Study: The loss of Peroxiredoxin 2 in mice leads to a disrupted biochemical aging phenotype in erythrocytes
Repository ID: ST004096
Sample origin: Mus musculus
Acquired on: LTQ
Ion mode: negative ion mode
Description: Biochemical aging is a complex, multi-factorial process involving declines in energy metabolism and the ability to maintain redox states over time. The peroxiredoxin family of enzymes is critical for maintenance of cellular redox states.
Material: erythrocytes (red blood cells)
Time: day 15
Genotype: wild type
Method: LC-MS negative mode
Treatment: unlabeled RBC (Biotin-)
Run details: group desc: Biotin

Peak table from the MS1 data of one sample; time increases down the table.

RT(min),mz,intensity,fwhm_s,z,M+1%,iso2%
1.33,300.5,1.4e3,6,-,-,-
1.33,682.9,1.3e3,4,-,-,-
1.34,274.2,1.4e4,2,1,19,-
1.34,224.1,3.5e3,2,-,-,-
1.34,373.6,1.9e3,3,-,-,-
1.36,243.1,3.7e3,5,-,-,-
1.36,309.2,3.2e3,2,-,-,-
1.37,278.0,7.1e3,2,-,-,-
1.37,466.1,4.9e3,1,1,22,25
1.37,407.1,2.2e3,2,-,-,-
1.38,144.3,4.1e3,75,-,-,-
1.38,222.2,2.1e3,6,-,-,-
1.39,222.9,8.2e3,2,-,-,-
1.39,240.6,2.8e3,2,-,-,-
1.39,346.0,2.4e3,1,1,25,-
1.39,397.7,2.1e3,2,-,-,-
1.39,437.0,5.0e3,1,-,-,-
1.39,670.1,4.2e3,2,1,25,18
1.39,315.2,1.4e3,5,-,-,-
1.40,122.3,1.5e4,10,-,-,-
1.41,266.6,3.3e3,3,-,-,-
1.41,376.1,2.7e3,2,-,-,-
1.41,305.1,2.1e3,2,-,-,-
1.42,130.2,8.1e3,2,-,-,-
1.42,194.2,7.5e3,3,-,-,-
1.42,267.1,4.1e3,2,-,-,-
1.42,402.3,3.5e3,2,1,37,21
1.42,289.2,3.4e3,2,1,18,-
1.42,217.0,3.4e3,4,-,-,-
1.42,233.0,2.4e3,3,-,-,-
1.42,326.9,1.8e3,4,-,-,-
1.42,266.2,1.7e3,5,-,-,-
1.42,372.9,1.6e3,4,-,-,-
1.42,388.9,1.5e3,2,-,-,-
1.42,327.2,1.8e3,2,-,-,-
1.42,362.1,1.6e3,4,-,-,-
1.43,316.7,3.0e3,7,-,-,-
1.44,377.0,1.5e4,2,1,20,10
1.44,224.1,1.2e4,2,1,22,10
1.44,207.1,5.8e3,2,-,-,-
1.44,168.1,4.7e3,3,-,-,-
1.44,286.2,1.5e3,3,-,-,-
1.45,254.5,6.0e3,48,-,-,-
1.45,156.2,1.5e3,8,-,-,-
1.45,160.3,1.5e3,5,-,-,-
1.46,652.0,1.5e3,2,-,-,-
1.47,238.1,2.5e3,2,-,-,-
1.47,259.1,1.7e3,3,-,-,-
1.47,247.1,1.5e3,5,-,-,-
1.49,480.2,2.4e3,2,1,49,-
1.49,268.2,1.3e3,3,-,-,-
1.50,267.1,2.3e3,5,-,-,-
1.51,228.0,6.9e3,3,-,-,-
1.51,303.2,1.3e3,2,-,-,-
1.52,378.2,2.9e3,3,-,-,-
1.52,302.1,2.7e3,2,-,-,-
1.52,372.9,1.4e3,4,-,-,-
1.52,181.2,3.4e3,3,-,-,-
1.52,242.1,2.6e3,5,-,-,-
1.52,280.5,1.5e3,5,-,-,-
1.53,363.1,4.4e3,2,-,-,-
1.53,240.1,1.8e3,2,-,-,-
1.53,320.6,1.5e3,10,-,-,-
1.54,259.1,6.6e3,2,1,17,-
1.54,237.2,3.2e3,2,-,-,-
1.54,355.1,3.2e3,2,-,-,-
1.54,206.2,2.3e3,2,-,-,-
1.54,707.1,1.8e3,3,1,15,-
1.54,316.3,1.5e3,7,-,-,-
1.54,299.2,1.4e3,8,-,-,-
1.55,222.2,2.4e3,2,-,-,-
1.55,244.2,2.2e3,2,-,-,-
1.56,353.3,2.9e3,2,1,39,-
1.58,239.1,1.9e3,5,-,-,-
1.58,110.2,1.5e3,3,-,-,-
1.59,267.1,2.0e3,2,-,-,-
1.61,236.1,3.5e3,2,-,-,-
1.61,176.1,2.1e3,34,-,-,-
1.61,285.3,1.5e3,5,-,-,-
1.62,420.2,2.3e3,4,-,-,-
1.63,429.1,1.3e3,4,-,-,-
1.64,266.7,2.0e3,11,-,-,-
1.64,216.4,1.4e3,5,-,-,-
1.65,316.7,1.8e3,7,-,-,-
1.66,190.1,6.0e3,2,-,-,-
1.66,328.4,1.8e3,10,-,-,-
1.66,662.1,1.4e3,3,-,-,-
1.67,228.2,4.3e3,3,-,-,-
1.67,373.2,1.8e3,7,1,37,-
1.68,300.9,2.2e3,15,-,-,-
1.68,194.2,2.1e3,10,-,-,-
1.68,380.9,1.8e3,2,-,-,-
1.68,498.1,1.5e3,2,-,-,-
1.69,330.6,1.7e3,19,-,-,-
1.70,443.1,4.3e3,2,-,-,-
1.70,316.5,1.7e3,7,-,-,-
1.71,390.2,1.6e3,3,-,-,-
1.72,383.2,3.8e3,3,1,27,14
1.72,236.4,1.3e3,3,-,-,-
1.73,421.1,2.2e3,2,-,-,-
1.74,260.8,2.3e3,8,-,-,-
1.75,530.2,2.0e3,2,1,46,-
1.75,397.2,3.1e3,2,-,-,-
1.76,372.8,1.9e3,5,-,-,-
1.77,244.8,3.4e3,22,-,-,-
1.78,390.2,1.6e3,2,-,-,-
1.79,518.6,2.1e3,3,-,-,-
1.79,457.2,1.9e3,3,-,-,-
1.79,498.0,1.5e3,3,-,-,-
1.81,272.9,1.4e3,5,-,-,-
1.82,189.1,1.4e4,2,-,-,-
1.82,250.7,2.5e3,5,-,-,-
1.82,292.0,1.3e3,3,-,-,-
1.83,341.2,2.3e3,3,1,38,-
1.84,193.1,1.5e4,2,-,-,-
1.84,194.2,4.6e3,2,-,-,-
1.84,387.1,2.5e3,2,-,-,-
1.84,192.3,2.3e3,5,-,-,-
1.84,286.6,1.4e3,8,-,-,-
1.84,328.4,1.9e3,4,-,-,-
1.85,267.1,1.7e3,14,-,-,-
1.87,272.1,2.0e3,5,-,-,-
1.88,178.3,2.6e3,28,-,-,-
1.88,316.5,2.1e3,7,-,-,-
1.88,363.2,2.0e3,4,-,-,-
1.88,261.1,1.7e3,14,-,-,-
1.88,519.0,1.6e3,3,1,30,-
1.89,434.2,6.6e3,3,-,-,-
1.89,239.2,4.6e3,2,-,-,-
1.89,480.9,1.8e3,3,-,-,-
1.89,480.0,1.7e3,2,-,-,-
1.89,629.9,1.7e3,2,-,-,-
1.89,303.1,1.4e3,13,-,-,-
1.90,217.2,3.0e3,4,-,-,-
1.90,232.1,2.8e3,3,-,-,-
1.90,607.9,2.6e3,3,1,40,-
1.90,478.8,2.5e3,4,-,-,-
1.90,359.1,1.8e3,3,-,-,-
1.90,160.3,1.8e3,24,-,-,-
1.91,367.3,5.7e3,2,1,25,-
1.91,170.2,4.7e3,5,-,-,-
1.91,562.4,2.2e3,3,1,22,-
1.91,208.1,2.0e3,3,-,-,-
1.91,383.2,1.4e3,2,-,-,-
1.91,260.2,1.3e3,4,-,-,-
1.91,450.9,1.4e3,4,-,-,-
1.92,443.0,3.2e3,2,-,-,-
1.92,377.2,2.1e3,3,-,-,-
1.93,758.1,3.4e3,2,-,-,-
1.93,373.5,1.4e3,4,-,-,-
1.94,295.2,9.1e3,3,1,16,-
1.94,223.2,4.0e3,2,-,-,-
1.94,441.3,3.2e3,3,1,40,-
1.94,328.2,1.6e3,7,-,-,-
1.94,203.0,1.5e3,6,-,-,-
1.94,282.4,3.3e3,44,-,-,-
1.94,316.9,2.0e3,4,-,-,-
1.94,344.2,1.8e3,4,-,-,-
1.94,266.2,1.4e3,12,-,-,-
1.96,221.1,3.1e3,2,-,-,-
1.96,250.9,1.9e3,13,-,-,-
1.97,178.2,5.2e3,2,-,-,-
1.97,372.9,2.2e3,5,1,25,-
1.97,328.9,2.0e3,3,-,-,-
1.97,280.4,1.6e3,13,-,-,-
2.00,244.8,3.4e3,12,-,-,-
2.00,363.1,2.7e3,2,-,-,-
2.00,266.8,2.5e3,3,-,-,-
2.00,191.2,1.4e3,12,-,-,-
2.00,205.1,9.2e3,2,-,-,-
2.00,156.4,3.0e3,4,-,-,-
2.01,132.2,4.6e3,6,-,-,-
2.01,329.6,1.5e3,2,-,-,-
2.02,443.1,1.2e4,2,-,-,-
2.02,372.5,1.5e3,8,-,-,-
2.03,338.5,1.8e3,3,-,-,-
2.03,250.3,1.4e3,12,-,-,-
2.03,328.3,1.9e3,3,-,-,-
2.05,444.1,3.3e3,2,-,-,-
2.05,427.1,2.9e3,3,1,33,-
2.05,330.6,1.9e3,4,-,-,-
2.05,465.1,1.7e3,3,1,24,-
2.05,245.9,1.4e3,5,-,-,-
2.06,120.3,3.5e3,11,-,-,-
2.07,122.3,1.4e4,6,-,-,-
2.07,327.1,1.6e3,4,-,-,-
2.08,758.1,4.0e3,2,1,40,-
2.10,254.5,6.4e3,32,-,-,-
2.11,328.7,2.4e3,3,-,-,-
2.11,242.2,1.9e3,3,-,-,-
2.11,485.3,1.8e3,1,-,-,-
2.12,222.0,3.0e3,4,-,-,-
2.13,439.3,7.8e3,4,1,46,21
2.13,278.2,2.6e3,5,-,-,-
2.13,224.1,1.7e3,2,-,-,-
2.14,329.7,2.6e3,8,-,-,-
2.14,647.9,2.4e3,3,1,48,-
2.14,834.7,2.2e3,2,-,-,-
2.14,233.1,2.1e3,9,-,-,-
2.14,835.2,2.1e3,3,-,-,-
